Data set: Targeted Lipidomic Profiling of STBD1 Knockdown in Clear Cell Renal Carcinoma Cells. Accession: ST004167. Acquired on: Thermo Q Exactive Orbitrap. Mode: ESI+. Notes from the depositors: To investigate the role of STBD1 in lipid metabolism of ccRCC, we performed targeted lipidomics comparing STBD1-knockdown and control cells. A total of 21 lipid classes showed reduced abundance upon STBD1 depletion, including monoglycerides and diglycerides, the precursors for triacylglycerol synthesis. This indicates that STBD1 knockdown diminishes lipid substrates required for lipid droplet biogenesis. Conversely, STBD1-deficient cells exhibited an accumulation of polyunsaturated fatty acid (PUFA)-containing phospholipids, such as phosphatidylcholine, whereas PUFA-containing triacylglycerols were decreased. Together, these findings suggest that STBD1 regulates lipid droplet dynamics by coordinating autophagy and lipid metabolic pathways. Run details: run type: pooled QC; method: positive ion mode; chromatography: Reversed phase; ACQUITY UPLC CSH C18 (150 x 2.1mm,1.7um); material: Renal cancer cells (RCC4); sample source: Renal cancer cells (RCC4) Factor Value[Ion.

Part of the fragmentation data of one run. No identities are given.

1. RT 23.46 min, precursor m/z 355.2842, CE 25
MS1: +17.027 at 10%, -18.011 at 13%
       mz abundance
  95.0863        27
  97.4803        39
 109.6119        21
 113.7975        24
 126.0725        22
 355.2825       100

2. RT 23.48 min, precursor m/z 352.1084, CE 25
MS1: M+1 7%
       mz abundance
 102.1282       100
 147.9546         5
 186.9452         5
 220.9579         6
 255.0495         5
 268.2507         5

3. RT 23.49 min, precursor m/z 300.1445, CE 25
       mz abundance
 158.9313         6
 175.1356         7
 207.0457         7
 231.2359         9
 300.1449       100

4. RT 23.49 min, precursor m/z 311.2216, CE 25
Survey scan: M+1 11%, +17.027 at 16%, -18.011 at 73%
       mz abundance
 106.0999       100
 152.9054        93
 174.1228        87
 198.1441        89
 199.9812        79

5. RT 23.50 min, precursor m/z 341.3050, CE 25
       mz abundance
  90.9767        59
  97.4830       100
 188.4316        54
 249.5805        50

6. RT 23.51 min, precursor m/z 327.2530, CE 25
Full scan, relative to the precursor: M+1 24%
       mz abundance
  89.0603        82
  95.0859        52
 109.1020        56
 127.1120        62
 133.0860        49
 180.8351        56
 327.2522       100

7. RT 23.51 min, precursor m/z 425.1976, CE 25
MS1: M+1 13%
       mz abundance
  88.1127       100
  90.9772        48
 108.9561        23
 172.0421        23
 220.9347        64
 268.0541        21
 347.8646        25
 386.4293        24

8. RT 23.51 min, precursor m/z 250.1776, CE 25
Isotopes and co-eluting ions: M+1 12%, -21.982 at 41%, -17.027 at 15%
       mz abundance
  99.0377         8
 241.9884        13
 250.1787       100

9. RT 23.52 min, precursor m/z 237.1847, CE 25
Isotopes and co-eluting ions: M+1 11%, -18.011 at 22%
       mz abundance
  81.0706        48
  97.0652        55
 107.0860        51
 109.1015        54
 141.0898        53
 177.1643        45
 205.9877        48
 237.1835       100

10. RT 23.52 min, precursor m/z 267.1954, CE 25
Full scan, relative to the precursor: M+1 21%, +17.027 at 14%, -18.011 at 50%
       mz abundance
 114.9626        58
 123.1174        72
 238.8981        98
 249.1835        59
 267.1941       100

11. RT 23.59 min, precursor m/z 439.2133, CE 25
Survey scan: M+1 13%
       mz abundance
  88.1128        43
 102.1282       100
 227.9130         8
 392.2239         8

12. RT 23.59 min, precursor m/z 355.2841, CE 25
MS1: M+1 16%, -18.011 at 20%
       mz abundance
  83.7856        33
  97.4790        39
  97.4844        62
 105.1674        27
 355.2829       100

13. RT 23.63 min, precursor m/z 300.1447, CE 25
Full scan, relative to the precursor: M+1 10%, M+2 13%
       mz abundance
  89.5700         6
 125.5933         6
 141.0291         7
 182.7458         6
 205.4977         7
 234.8484         6
 300.1452       100

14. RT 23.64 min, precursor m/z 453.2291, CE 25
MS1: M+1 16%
       mz abundance
  76.0478         2
 102.1282       100
 106.9674         3
 168.2061         3
 316.8684         7

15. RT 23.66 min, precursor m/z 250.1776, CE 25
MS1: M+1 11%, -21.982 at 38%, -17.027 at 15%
       mz abundance
 164.9301         9
 202.0162         9
 241.9879        18
 250.1783       100

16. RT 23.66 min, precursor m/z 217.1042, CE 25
       mz abundance
  80.9485        34
  90.9773        11
 154.0272         7
 173.0811        12
 206.9802         6
 217.1048       100

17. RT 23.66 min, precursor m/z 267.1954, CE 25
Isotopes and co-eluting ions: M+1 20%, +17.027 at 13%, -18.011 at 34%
       mz abundance
  95.0861        49
 104.8916        47
 154.8792        48
 164.9297        54
 166.9490        43
 249.1848        68
 267.1949       100

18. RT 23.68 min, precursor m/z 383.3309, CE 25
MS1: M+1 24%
       mz abundance
  97.4853         8
 146.5768         5
 193.7068         5
 354.8074         7
 383.3309       100

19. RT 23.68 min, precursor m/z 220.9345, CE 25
       mz abundance
  90.9773       100
  97.4835         8
 122.2368         5

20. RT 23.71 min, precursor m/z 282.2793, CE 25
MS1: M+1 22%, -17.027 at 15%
       mz abundance
  92.5243        20
  93.1845        21
  97.4803        42
  97.4856        25
 112.2216        31
 280.3086        19
 282.2783       100

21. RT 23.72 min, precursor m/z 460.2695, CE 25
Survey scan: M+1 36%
       mz abundance
  76.0039        35
 119.0861       100
 175.0344        27
 271.9554        31

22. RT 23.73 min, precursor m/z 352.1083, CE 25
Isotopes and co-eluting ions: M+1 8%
       mz abundance
 102.1282       100
 167.1505         3
 208.0948         3

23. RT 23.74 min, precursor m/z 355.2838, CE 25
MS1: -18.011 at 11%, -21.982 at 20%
       mz abundance
  89.1064        26
 101.0187        26
 257.1200        30
 328.6867        29
 332.9188        36
 355.2821       100

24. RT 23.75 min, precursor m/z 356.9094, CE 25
       mz abundance
  97.4803        73
  97.4857        85
 103.9622        84
 220.9335       100
 236.5889        72
 351.5617        69

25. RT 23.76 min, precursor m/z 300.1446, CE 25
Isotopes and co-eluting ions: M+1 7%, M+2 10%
       mz abundance
  87.2720         6
  97.4803         9
  99.6993         5
 133.2560         6
 300.1447       100

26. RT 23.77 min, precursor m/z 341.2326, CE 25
       mz abundance
 121.9492       100
 195.0147        95
 210.7655       100
 277.9920       100

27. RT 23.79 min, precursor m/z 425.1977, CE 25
       mz abundance
  75.0536        43
  88.1127        80
  90.9773       100
  97.8629        40
 102.1288        42
 220.9344        75
 288.9236        57

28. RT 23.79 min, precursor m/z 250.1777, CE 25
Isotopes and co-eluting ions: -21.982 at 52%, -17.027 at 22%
       mz abundance
 164.9298        12
 225.2835         9
 238.2746         9
 241.9865        10
 250.1779       100

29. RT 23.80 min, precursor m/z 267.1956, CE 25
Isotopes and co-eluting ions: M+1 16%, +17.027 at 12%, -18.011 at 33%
       mz abundance
  81.0950        24
  83.0861        24
  95.0858        31
 150.1273        24
 164.9301        58
 249.1851        53
 267.1940       100

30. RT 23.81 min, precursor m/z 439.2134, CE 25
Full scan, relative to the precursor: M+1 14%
       mz abundance
  88.1127        37
 102.1282       100
 109.9799         5
 432.9227         6

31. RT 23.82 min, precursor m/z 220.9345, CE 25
       mz abundance
  90.9772       100
  91.6749         8
  97.4836        13
 100.8858        10
 106.6182         9
 114.7662         8
 199.6321         9

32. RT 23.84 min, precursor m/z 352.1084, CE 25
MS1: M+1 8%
       mz abundance
  95.8760         3
 102.1283       100
 144.1123         3
 148.0814         2

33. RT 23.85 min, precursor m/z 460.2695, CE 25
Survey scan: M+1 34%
       mz abundance
  76.1586        26
  97.4807       100
 107.7956        27
 111.7710        27
 119.0860        76
 140.4965        27
 177.0744        28
 246.3760        29
 393.9969        29
 450.5560        32

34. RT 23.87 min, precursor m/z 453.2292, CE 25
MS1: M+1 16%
       mz abundance
 102.1283       100
 316.8689         4
 393.7543         3

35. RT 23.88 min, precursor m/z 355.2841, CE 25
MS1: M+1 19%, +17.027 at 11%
       mz abundance
 102.8736        24
 133.1014        25
 350.2425        26
 355.2832       100

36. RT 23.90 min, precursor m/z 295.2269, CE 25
       mz abundance
  98.0104        31
 111.0383        27
 164.9207        66
 265.2628        27
 266.8933       100
 277.2155        36

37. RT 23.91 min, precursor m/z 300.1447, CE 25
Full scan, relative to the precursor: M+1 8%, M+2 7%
       mz abundance
  85.6789         7
  91.1720         8
  97.4788        17
  97.4852        14
  99.8050         7
 137.0489         7
 157.2183         7
 257.5946         7
 300.1447       100

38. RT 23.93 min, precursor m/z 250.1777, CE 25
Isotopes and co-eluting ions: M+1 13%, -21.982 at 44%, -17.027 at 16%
       mz abundance
  91.0098         9
 136.0439         8
 232.1678        10
 241.9862        10
 250.1781       100

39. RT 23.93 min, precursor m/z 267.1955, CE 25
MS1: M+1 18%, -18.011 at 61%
       mz abundance
  99.0807        32
 164.9303        37
 232.9138        29
 238.8991        44
 267.1948       100

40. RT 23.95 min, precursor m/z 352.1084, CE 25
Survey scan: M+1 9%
       mz abundance
  81.5728         2
  97.4836         6
 102.1283       100
 127.7028         2
 136.6000         3
 137.5663         2
 144.3372         2
 157.7170         2

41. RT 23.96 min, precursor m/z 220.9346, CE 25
       mz abundance
  90.9773       100
  97.4824        23
 101.3432         7
 123.3216         8
 128.9888         7
 156.8220         9
 157.4880         8

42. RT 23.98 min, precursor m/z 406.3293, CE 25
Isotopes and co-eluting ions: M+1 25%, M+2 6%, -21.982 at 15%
       mz abundance
 192.9044         9
 202.9508         9
 275.2025        11
 329.9272        10
 360.3225        97
 406.3284       100

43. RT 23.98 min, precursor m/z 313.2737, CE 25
       mz abundance
  95.0863        62
 107.9216        56
 118.1433        62
 118.9095        59
 148.1014        50
 244.8712       100
 267.8500        52
 284.8087        57
 313.2731        87

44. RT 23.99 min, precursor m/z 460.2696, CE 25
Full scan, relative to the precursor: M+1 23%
       mz abundance
  78.9478        33
  97.4817        69
 103.3473        34
 119.0859       100
 127.4778        31
 127.5010        31
 297.6205        32
